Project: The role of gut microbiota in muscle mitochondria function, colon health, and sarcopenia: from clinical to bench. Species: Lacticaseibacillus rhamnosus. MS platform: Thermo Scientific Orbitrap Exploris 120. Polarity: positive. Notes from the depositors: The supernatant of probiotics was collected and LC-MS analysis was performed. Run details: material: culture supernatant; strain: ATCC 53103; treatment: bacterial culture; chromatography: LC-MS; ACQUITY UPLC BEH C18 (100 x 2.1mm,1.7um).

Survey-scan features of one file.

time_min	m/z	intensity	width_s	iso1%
4.67	483.7	3.2e6	4	-
4.67	411.2	2.9e6	5	13
4.67	303.2	2.8e6	5	14
4.67	436.2	2.7e6	3	13
4.67	950.9	2.1e6	3	54
4.67	951.4	2.1e6	3	30
4.67	436.7	1.4e6	4	-
4.67	411.7	1.4e6	4	-
4.67	871.4	1.3e6	3	88
4.67	871.9	1.1e6	3	28
4.67	1108.5	9.5e5	3	39
4.67	1108.0	7.9e5	3	75
4.67	813.7	4.9e5	7	63
4.67	667.8	4.8e5	6	-
4.68	590.3	6.8e6	3	-
4.68	994.5	2.7e6	3	27
4.68	994.8	2.4e6	3	-
4.68	819.4	2.4e6	3	-
4.68	203.1	2.3e6	7	-
4.68	791.4	1.7e6	3	44
4.68	819.1	1.6e6	3	56
4.68	791.9	1.5e6	3	-
4.68	1054.0	1.2e6	3	24
4.68	687.0	1.2e6	3	-
4.68	1053.5	1.0e6	3	64
4.68	686.7	1.0e6	3	31
4.68	691.8	1.0e6	4	-
4.68	456.2	9.5e5	3	-
4.68	727.3	8.4e5	3	-
4.68	692.3	8.4e5	4	-
4.68	872.9	8.3e5	3	-
4.68	1022.5	7.1e5	4	47
4.68	1022.0	7.0e5	3	78
4.68	687.3	6.9e5	3	-
4.68	727.8	5.8e5	3	-
4.68	965.5	5.8e5	4	57
4.68	856.4	5.0e5	3	-
4.68	1099.5	4.8e5	3	-
4.68	857.4	4.8e5	4	-
4.69	994.2	1.8e6	3	78
